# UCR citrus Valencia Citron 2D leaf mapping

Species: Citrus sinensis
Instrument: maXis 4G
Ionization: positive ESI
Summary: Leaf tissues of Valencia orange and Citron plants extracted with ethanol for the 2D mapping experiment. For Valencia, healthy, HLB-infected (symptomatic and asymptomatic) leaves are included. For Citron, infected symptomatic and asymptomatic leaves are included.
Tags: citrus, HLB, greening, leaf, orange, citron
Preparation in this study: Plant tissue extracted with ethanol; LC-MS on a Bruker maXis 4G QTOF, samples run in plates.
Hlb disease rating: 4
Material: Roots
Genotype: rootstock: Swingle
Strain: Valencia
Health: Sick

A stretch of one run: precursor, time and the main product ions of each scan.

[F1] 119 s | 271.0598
top, 70-100%: [202.086]
high, 30-70%: [120.081 / 256.132 / 206.079 / 172.076 / 271.060]
mid, 10-30%: [240.052 / 224.108 / 144.079 / 264.057 / 238.079 / 226.088 / 166.089 / 230.080 / 228.059 / 176.070 / 220.064 / 252.083 / 237.068]
low, 0-10%: [255.111 / 146.060 / 249.066 / 190.083 / 241.108 / 188.067 / 222.033 / 198.084 / 221.049 / 209.078 / 243.054 / 160.076 / 238.121 / 246.044 / 258.079 / 213.041 / 207.079]

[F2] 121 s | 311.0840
top, 70-100%: [193.049]
high, 30-70%: [288.069]
mid, 10-30%: [219.021 / 194.054 / 151.041 / 279.063]
low, 0-10%: [270.059 / 201.005 / 203.024 / 143.002 / 237.028 / 291.039 / 161.010 / 297.082 / 309.135 / 124.988 / 289.118 / 287.046 / 185.012 / 169.050 / 257.040 / 198.042 / 289.072 / 150.034 / 173.021 / 305.055 / 188.057 / 222.049 / 145.054 / 208.054 / 274.031 / 120.082 / 285.024 / 296.127 / 210.049 / 235.064]

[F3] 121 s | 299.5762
top, 70-100%: [193.050]
mid, 10-30%: [288.074 / 279.094 / 279.070 / 175.039 / 288.101 / 112.989 / 237.026]
low, 0-10%: [173.051 / 291.041 / 149.060 / 131.086 / 278.979 / 273.024 / 203.020 / 128.977 / 249.160 / 220.020 / 271.085 / 235.997 / 192.069 / 236.078 / 198.074 / 218.065 / 243.087 / 287.058 / 139.039 / 173.101 / 230.272 / 249.013 / 276.938 / 280.096 / 266.955 / 133.061 / 191.032 / 225.068]

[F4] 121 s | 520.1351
top, 70-100%: [193.050 / 207.139 / 225.149]
high, 30-70%: [355.099 / 189.125 / 507.499 / 331.103]
mid, 10-30%: [219.172 / 201.051 / 244.023 / 183.063 / 353.034 / 227.154 / 520.142 / 145.051 / 207.067 / 327.074 / 233.079 / 406.732 / 217.067 / 414.126 / 501.160 / 161.135 / 209.084 / 290.929 / 215.027 / 226.151 / 452.160 / 487.833 / 107.084 / 149.060 / 321.908 / 489.714 / 340.841 / 429.834 / 502.171]

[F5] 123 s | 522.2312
top, 70-100%: [223.097 / 522.233]
high, 30-70%: [209.154]
mid, 10-30%: [121.027 / 121.064 / 191.141 / 227.162 / 367.138 / 385.149 / 210.161 / 224.100]
low, 0-10%: [207.063 / 149.095 / 225.101 / 177.048 / 138.091 / 507.496 / 163.147 / 519.247 / 504.213 / 386.148 / 177.124 / 205.085 / 133.099 / 192.151 / 507.534 / 180.100 / 173.137 / 175.040 / 498.496 / 161.124 / 120.079 / 167.069 / 163.111 / 165.125 / 501.198]

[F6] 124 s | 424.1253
top, 70-100%: [263.091]
high, 30-70%: [176.069 / 245.080]
mid, 10-30%: [191.034 / 264.094]
low, 0-10%: [246.082 / 405.146 / 205.051 / 217.079 / 189.091 / 157.101 / 171.081 / 192.041 / 207.060 / 176.022 / 354.135 / 405.209 / 175.045 / 122.008 / 379.079 / 145.026 / 177.078 / 421.272 / 140.049 / 141.072 / 367.019 / 391.063 / 261.071 / 420.741 / 422.096 / 151.038 / 380.177 / 399.108 / 286.049 / 143.073 / 292.102]

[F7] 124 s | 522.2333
top, 70-100%: [522.234]
high, 30-70%: [223.097 / 209.153 / 227.166]
mid, 10-30%: [121.029 / 507.499 / 191.143 / 121.064 / 219.172 / 207.063 / 138.088 / 498.498 / 210.159 / 228.102]
low, 0-10%: [385.143 / 276.121 / 175.044 / 179.080 / 237.185 / 301.054 / 508.003 / 223.058 / 205.085 / 258.115 / 420.031 / 509.561 / 230.174 / 387.193 / 145.038 / 339.099 / 472.070 / 498.997 / 161.133 / 162.140 / 192.150 / 235.127]

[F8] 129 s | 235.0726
top, 70-100%: [203.072 / 235.074]
high, 30-70%: [230.097 / 186.104 / 171.050]
mid, 10-30%: [175.038 / 85.025 / 91.054 / 222.041 / 110.975 / 127.030 / 211.060]
low, 0-10%: [180.052 / 121.029 / 187.038 / 194.996 / 131.085 / 224.098 / 179.022 / 152.986 / 197.168 / 212.020 / 124.993 / 176.048 / 185.097 / 186.069 / 219.007 / 221.046 / 161.010 / 161.133 / 204.064 / 75.047 / 206.074 / 211.960 / 213.090 / 112.988]

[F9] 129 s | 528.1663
top, 70-100%: [222.075]
mid, 10-30%: [528.169 / 207.055 / 245.080]
low, 0-10%: [223.078 / 203.068 / 127.041 / 526.186 / 85.030 / 249.114 / 247.096 / 187.035 / 267.103 / 324.047 / 175.043 / 229.087 / 189.043 / 422.128 / 313.033 / 462.132]

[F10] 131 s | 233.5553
top, 70-100%: [121.029]
high, 30-70%: [231.053 / 203.021]
mid, 10-30%: [221.034 / 222.048 / 161.007 / 122.037]
low, 0-10%: [105.034 / 124.988 / 215.068 / 177.006 / 211.014 / 232.055 / 142.998 / 181.948 / 230.994 / 215.021 / 158.924 / 228.022 / 194.953 / 218.954 / 170.023 / 208.952 / 223.055 / 183.014 / 185.013 / 174.984 / 186.938 / 193.045 / 122.022 / 163.112 / 200.042 / 179.021 / 222.018 / 159.002 / 211.058]

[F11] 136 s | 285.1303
top, 70-100%: [285.132]
mid, 10-30%: [243.050]
low, 0-10%: [258.076 / 187.060 / 215.053 / 181.088 / 242.045 / 263.015 / 283.074 / 239.052 / 259.080 / 268.061 / 185.019 / 272.095 / 271.055 / 242.081 / 264.049 / 230.083 / 215.019 / 87.103 / 183.061 / 263.225 / 229.029 / 244.062 / 184.978 / 177.042 / 249.029 / 274.214 / 121.062 / 125.062 / 257.041 / 98.975 / 112.991 / 171.140 / 189.036 / 210.055]

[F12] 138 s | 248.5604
top, 70-100%: [151.038]
high, 30-70%: [237.052 / 246.056 / 203.023]
mid, 10-30%: [143.000 / 221.037]
low, 0-10%: [124.993 / 185.004 / 158.999 / 179.018 / 152.044 / 161.009 / 176.043 / 189.077 / 195.022 / 233.030 / 186.996 / 218.027 / 227.034 / 193.049 / 209.067 / 241.832 / 98.974 / 201.047 / 243.013 / 120.079 / 221.114 / 245.042 / 203.143 / 206.848 / 232.101 / 157.089 / 218.077 / 121.100 / 177.041 / 203.068]

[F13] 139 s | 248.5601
top, 70-100%: [151.039]
high, 30-70%: [237.053 / 203.023 / 246.056]
mid, 10-30%: [143.003 / 221.032 / 124.987 / 237.226 / 185.010 / 127.032 / 199.024 / 245.052]
low, 0-10%: [228.052 / 161.012 / 231.101 / 236.954 / 179.026 / 195.176 / 186.012 / 205.085 / 230.120 / 179.098 / 219.067 / 247.017 / 84.959 / 159.105 / 180.975 / 206.013 / 159.002 / 195.065 / 145.064 / 200.983 / 161.115 / 177.004 / 177.019 / 224.925]

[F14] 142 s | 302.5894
top, 70-100%: [105.033]
high, 30-70%: [279.040 / 237.029 / 298.074 / 224.110 / 219.016 / 137.057 / 284.077 / 177.005]
mid, 10-30%: [110.972 / 280.057 / 264.093 / 158.999 / 87.042 / 106.035 / 238.954 / 281.082 / 201.003 / 220.051 / 263.055 / 162.035 / 255.036 / 145.041 / 161.025 / 126.024 / 299.104 / 117.075 / 147.120 / 177.092 / 191.044 / 217.114 / 227.065 / 238.036 / 97.030 / 293.082 / 245.085]

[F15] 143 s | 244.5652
top, 70-100%: [229.085 / 233.057]
high, 30-70%: [232.047 / 175.039 / 203.070 / 159.975 / 189.055 / 221.037]
mid, 10-30%: [196.002 / 237.032 / 196.983 / 187.042 / 215.077 / 219.992 / 142.947 / 131.049 / 176.042 / 237.012 / 205.010 / 213.058 / 220.962 / 230.088 / 185.002 / 229.015 / 212.024 / 218.994 / 224.048 / 225.000 / 178.041 / 214.005 / 177.986 / 201.008 / 201.055 / 220.075]
low, 0-10%: [161.005]

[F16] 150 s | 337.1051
top, 70-100%: [337.104]
high, 30-70%: [177.054]
mid, 10-30%: [294.920 / 181.050]
low, 0-10%: [247.092 / 288.056 / 323.119 / 281.081 / 201.012 / 220.996 / 159.046 / 273.092 / 153.108 / 307.067 / 111.074 / 335.132 / 247.112 / 252.079 / 87.047 / 145.028 / 177.009 / 219.069 / 327.088 / 268.925 / 273.189 / 97.026 / 228.070 / 295.928 / 188.074 / 194.038 / 263.066 / 274.873 / 335.169 / 219.100 / 299.164 / 312.926]

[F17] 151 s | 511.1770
top, 70-100%: [511.179]
high, 30-70%: [425.143 / 242.117 / 508.181 / 260.127 / 188.070]
mid, 10-30%: [509.187 / 223.098 / 243.118 / 426.148]
low, 0-10%: [261.131 / 210.092 / 407.135 / 158.060 / 212.071 / 224.099 / 245.083 / 189.074 / 261.073 / 407.100 / 175.037 / 121.029 / 385.140 / 211.095 / 493.133 / 130.064 / 81.031 / 509.086 / 127.037 / 227.099 / 508.087 / 313.110 / 427.145 / 177.057 / 307.054 / 328.982]

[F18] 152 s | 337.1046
top, 70-100%: [337.105]
mid, 10-30%: [325.107]
low, 0-10%: [312.931 / 294.919 / 335.146 / 274.042 / 312.105 / 250.042 / 186.096 / 107.050 / 211.010 / 271.027 / 296.058 / 309.066 / 219.171 / 241.110 / 283.041 / 335.202 / 242.160 / 306.056 / 204.062 / 158.057 / 236.047 / 160.079 / 221.059 / 266.066 / 317.936 / 181.101 / 315.072 / 317.074 / 198.088 / 230.077 / 322.108 / 175.145 / 224.114 / 233.970]

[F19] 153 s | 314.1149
top, 70-100%: [149.059]
high, 30-70%: [282.094 / 273.093]
mid, 10-30%: [190.005 / 291.100 / 133.062 / 181.102 / 201.084 / 245.110 / 227.075 / 285.092 / 116.007 / 260.095 / 130.966 / 258.088 / 171.079 / 188.968 / 206.077 / 264.056 / 281.198 / 204.066 / 185.093 / 196.097 / 202.094 / 217.063 / 221.079 / 238.107 / 245.077 / 192.087 / 274.047 / 154.041 / 191.049 / 293.070 / 203.071 / 237.014 / 217.090]

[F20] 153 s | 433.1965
top, 70-100%: [134.059]
high, 30-70%: [433.196]
mid, 10-30%: [296.109]
low, 0-10%: [135.063 / 138.091 / 297.103 / 375.174 / 121.064 / 197.096 / 254.214 / 181.091 / 245.153 / 278.107 / 122.065 / 237.189 / 393.172 / 398.256 / 165.086 / 222.069 / 375.071 / 128.066 / 152.070 / 246.105 / 302.076 / 335.054 / 93.069 / 173.094 / 229.109 / 189.133 / 207.107]

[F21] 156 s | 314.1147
top, 70-100%: [282.092 / 149.061]
high, 30-70%: [294.105 / 304.093 / 229.078 / 171.998 / 116.001 / 224.077 / 192.086 / 210.085]
mid, 10-30%: [161.097 / 150.062 / 250.094 / 85.028 / 235.116 / 257.268 / 248.102 / 298.075 / 163.075 / 293.084 / 262.105 / 207.005 / 265.102 / 97.030 / 145.099 / 225.061 / 251.097 / 175.120 / 189.997 / 239.137 / 253.088 / 264.079 / 302.823 / 201.977 / 224.107 / 241.077]

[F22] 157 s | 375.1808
top, 70-100%: [375.176]
mid, 10-30%: [297.147 / 157.102 / 339.134 / 354.886 / 220.106 / 341.202 / 264.243 / 128.985 / 175.068 / 252.079 / 211.105 / 235.009 / 326.336 / 197.990 / 271.182 / 213.088 / 227.116 / 249.081 / 315.166 / 137.057 / 195.103 / 221.031 / 257.169 / 265.029 / 345.865 / 358.118 / 165.068 / 177.091 / 227.021 / 245.081 / 253.037 / 357.095 / 241.154 / 254.976 / 280.137]

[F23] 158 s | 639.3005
top, 70-100%: [475.272 / 457.259 / 553.150]
high, 30-70%: [476.269 / 439.238 / 445.264]
mid, 10-30%: [458.266 / 379.220 / 579.285 / 415.243 / 183.115 / 329.032 / 440.249 / 181.086 / 343.189 / 155.081 / 143.087 / 273.152 / 175.037 / 427.246 / 535.305 / 171.114 / 385.236 / 115.039 / 411.251 / 237.165 / 344.192 / 364.097 / 226.125 / 249.164 / 433.258 / 393.236 / 552.284 / 358.226 / 323.198 / 215.106]

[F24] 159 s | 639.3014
top, 70-100%: [475.269 / 553.149]
high, 30-70%: [554.159 / 457.264 / 476.265 / 151.075 / 439.248 / 229.161]
mid, 10-30%: [392.095 / 427.250 / 429.264 / 458.264 / 255.066 / 440.253 / 445.260 / 260.176 / 568.572 / 195.116 / 207.064 / 420.118 / 133.097 / 475.221 / 555.163 / 153.092 / 386.225 / 637.257 / 331.078 / 493.288 / 85.111 / 231.142 / 357.208 / 379.201 / 263.180 / 436.801 / 205.134 / 291.062]

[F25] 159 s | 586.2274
top, 70-100%: [586.229]
high, 30-70%: [380.171]
mid, 10-30%: [218.117 / 207.067 / 381.173]
low, 0-10%: [175.038 / 147.043 / 219.120 / 336.146 / 200.109 / 228.099 / 174.087 / 245.080 / 208.070 / 567.233 / 382.179 / 173.085 / 529.164 / 276.077 / 583.203 / 163.079 / 361.212 / 566.164 / 265.112 / 563.482 / 391.141 / 176.040]

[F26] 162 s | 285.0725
top, 70-100%: [285.070]
mid, 10-30%: [234.956]
low, 0-10%: [203.105 / 208.085 / 273.007 / 277.070 / 283.118 / 159.040 / 281.103 / 195.061 / 227.994 / 264.047 / 181.021 / 184.945 / 211.096 / 219.100 / 278.239 / 203.078 / 273.065 / 269.013 / 160.977 / 203.028 / 219.009 / 265.086 / 198.048 / 244.933 / 110.090 / 264.998 / 121.023 / 179.000 / 190.036 / 242.084 / 243.056 / 243.103 / 244.090 / 262.948]

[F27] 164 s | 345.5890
top, 70-100%: [279.034 / 224.101 / 105.032]
high, 30-70%: [243.045 / 137.061 / 177.010 / 177.054 / 244.999 / 219.015 / 159.034 / 229.075 / 221.024 / 315.957 / 226.979 / 338.067 / 275.075 / 287.009 / 167.108 / 303.110 / 238.967 / 255.035 / 327.073 / 340.109 / 250.064 / 268.048 / 325.236 / 157.986 / 305.061 / 321.046]
mid, 10-30%: [307.169 / 151.074 / 250.141 / 306.017 / 285.003 / 310.191 / 127.038]

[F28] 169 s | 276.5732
top, 70-100%: [207.064]
high, 30-70%: [175.038 / 256.059]
mid, 10-30%: [222.045 / 221.032 / 265.065 / 203.021 / 147.044 / 124.991 / 231.053 / 263.044 / 161.011]
low, 0-10%: [208.068 / 143.000 / 119.048 / 179.024 / 245.031 / 203.069 / 234.954 / 98.974 / 185.013 / 148.045 / 177.007 / 158.995 / 201.005 / 213.041 / 179.071 / 198.924 / 222.013 / 189.002 / 219.016 / 189.069 / 256.162 / 255.990 / 176.037 / 244.074]

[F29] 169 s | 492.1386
top, 70-100%: [207.065]
high, 30-70%: [409.109]
mid, 10-30%: [175.039 / 369.118 / 208.068]
low, 0-10%: [147.046 / 229.085 / 410.112 / 247.096 / 351.106 / 119.048 / 359.088 / 449.123 / 492.141 / 469.098 / 440.118 / 176.042 / 370.126 / 349.089 / 349.056]

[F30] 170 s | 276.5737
top, 70-100%: [207.065]
high, 30-70%: [256.061 / 222.047 / 147.042 / 234.953]
mid, 10-30%: [175.038 / 265.065 / 221.033 / 203.018 / 231.056 / 252.960 / 124.991 / 161.015 / 179.025 / 263.043]
low, 0-10%: [257.074 / 209.084 / 142.996 / 216.940 / 233.031 / 257.966 / 247.047 / 254.904 / 256.097 / 170.997 / 223.042 / 228.059 / 158.999 / 212.081 / 246.047 / 213.917 / 185.006 / 222.787 / 119.049 / 189.051 / 255.976]

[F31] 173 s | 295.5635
top, 70-100%: [284.056]
high, 30-70%: [293.063 / 245.079 / 189.055 / 203.071]
mid, 10-30%: [275.049 / 285.057 / 259.095 / 227.067 / 237.026 / 175.040 / 158.998 / 187.037]
low, 0-10%: [131.046 / 143.001 / 253.050 / 177.007 / 246.082 / 229.079 / 189.005 / 98.974 / 275.019 / 213.057 / 201.005 / 140.978 / 180.083 / 250.054 / 254.906 / 257.040 / 231.932 / 179.027 / 274.084 / 155.024 / 230.084 / 275.093 / 190.058]

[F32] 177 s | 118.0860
top, 70-100%: [118.086]
mid, 10-30%: [115.504]

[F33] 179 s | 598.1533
top, 70-100%: [273.057]
high, 30-70%: [580.133 / 598.156 / 274.060]
mid, 10-30%: [272.092 / 337.105 / 258.032 / 229.083]
low, 0-10%: [231.045 / 177.031 / 451.093 / 151.036 / 230.035 / 596.185 / 451.118 / 581.151 / 235.055 / 582.146 / 273.103 / 305.028 / 306.074 / 505.115 / 469.104 / 272.967 / 272.991 / 306.048 / 213.053 / 197.064 / 224.111 / 478.085 / 207.065 / 257.081 / 242.040 / 271.172 / 295.082 / 185.037]

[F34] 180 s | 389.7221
top, 70-100%: [389.717]
mid, 10-30%: [341.195 / 375.721 / 354.204 / 254.162 / 340.199]
low, 0-10%: [175.040 / 354.696 / 208.104 / 337.071 / 230.080 / 229.086 / 369.938 / 220.992 / 143.069 / 377.168 / 168.048 / 256.033 / 295.099 / 86.096 / 113.116 / 159.000 / 289.154 / 299.910 / 376.235 / 147.029 / 282.157 / 290.900 / 320.866 / 237.054 / 234.991 / 263.106 / 229.037 / 271.043 / 340.887 / 352.175]

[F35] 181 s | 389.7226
top, 70-100%: [389.721]
high, 30-70%: [175.041]
mid, 10-30%: [165.092 / 308.111 / 231.097 / 207.101 / 229.087 / 375.725 / 248.964 / 354.198 / 219.016 / 381.927 / 207.065 / 212.241 / 213.137 / 254.068 / 86.097 / 229.065 / 367.121 / 170.065 / 171.952 / 359.164 / 203.111 / 220.881 / 387.245 / 246.087 / 340.201 / 225.107]
low, 0-10%: [244.113 / 266.115 / 348.035 / 241.282 / 349.153 / 361.119 / 84.958 / 325.033]

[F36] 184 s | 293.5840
top, 70-100%: [224.106 / 105.034]
high, 30-70%: [225.112]
mid, 10-30%: [219.015 / 261.025 / 106.036 / 259.046 / 237.028 / 175.027 / 243.016 / 217.042 / 279.041 / 284.051 / 201.006]
low, 0-10%: [195.018 / 77.038 / 232.055 / 272.094 / 274.090 / 177.009 / 139.000 / 194.046 / 173.011 / 207.023 / 225.084 / 251.067 / 158.999 / 98.974 / 157.015 / 226.085 / 203.020 / 283.111 / 216.855 / 260.050 / 282.071 / 125.905]

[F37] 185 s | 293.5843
top, 70-100%: [105.032]
high, 30-70%: [224.107 / 261.025 / 219.016]
mid, 10-30%: [251.071 / 98.974 / 235.051 / 237.025 / 243.021 / 217.041 / 110.981 / 157.020 / 263.093 / 225.007 / 177.008 / 284.069 / 158.998 / 81.035 / 259.046 / 230.982]
low, 0-10%: [115.960 / 272.071 / 216.090 / 277.102 / 153.116 / 207.055 / 157.099 / 82.036 / 221.046 / 265.003 / 272.094 / 104.965 / 169.025 / 245.079 / 260.921 / 135.119]

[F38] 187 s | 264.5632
top, 70-100%: [105.033]
high, 30-70%: [224.105]
mid, 10-30%: [177.007 / 191.021 / 263.007 / 219.016 / 225.110 / 245.000 / 158.994 / 173.010 / 149.009]
low, 0-10%: [202.987 / 201.006 / 209.037 / 162.055 / 233.031 / 98.974 / 187.088 / 167.021 / 231.075 / 159.179 / 151.017 / 227.080 / 237.079 / 95.048 / 140.991 / 182.994 / 203.028 / 220.011 / 93.056 / 134.994 / 220.993 / 243.061 / 96.051 / 135.071 / 175.105]

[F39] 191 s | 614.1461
top, 70-100%: [273.057]
high, 30-70%: [177.033 / 614.144 / 289.053 / 249.035]
mid, 10-30%: [580.141 / 306.076 / 189.054 / 274.060 / 231.048 / 596.128 / 290.059]
low, 0-10%: [259.094 / 201.049 / 258.035 / 175.039 / 247.040 / 207.065 / 233.055 / 275.063 / 137.058 / 199.071 / 131.045 / 185.058 / 130.049 / 218.011 / 112.022 / 308.089 / 173.057 / 209.118 / 241.093 / 258.087 / 162.022 / 178.035 / 521.104 / 197.060]

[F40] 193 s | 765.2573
top, 70-100%: [701.213]
high, 30-70%: [702.219]
mid, 10-30%: [439.217 / 483.207 / 501.221 / 719.221 / 762.280 / 581.171 / 703.225]
low, 0-10%: [589.208 / 563.157 / 511.162 / 761.292 / 537.186 / 421.210 / 493.188 / 383.184 / 590.213 / 599.180 / 413.202 / 213.091 / 539.164 / 377.182 / 395.218 / 675.252 / 763.299 / 724.240 / 431.213 / 481.158 / 529.183 / 409.204 / 457.233 / 720.221 / 502.226 / 369.169 / 493.155]
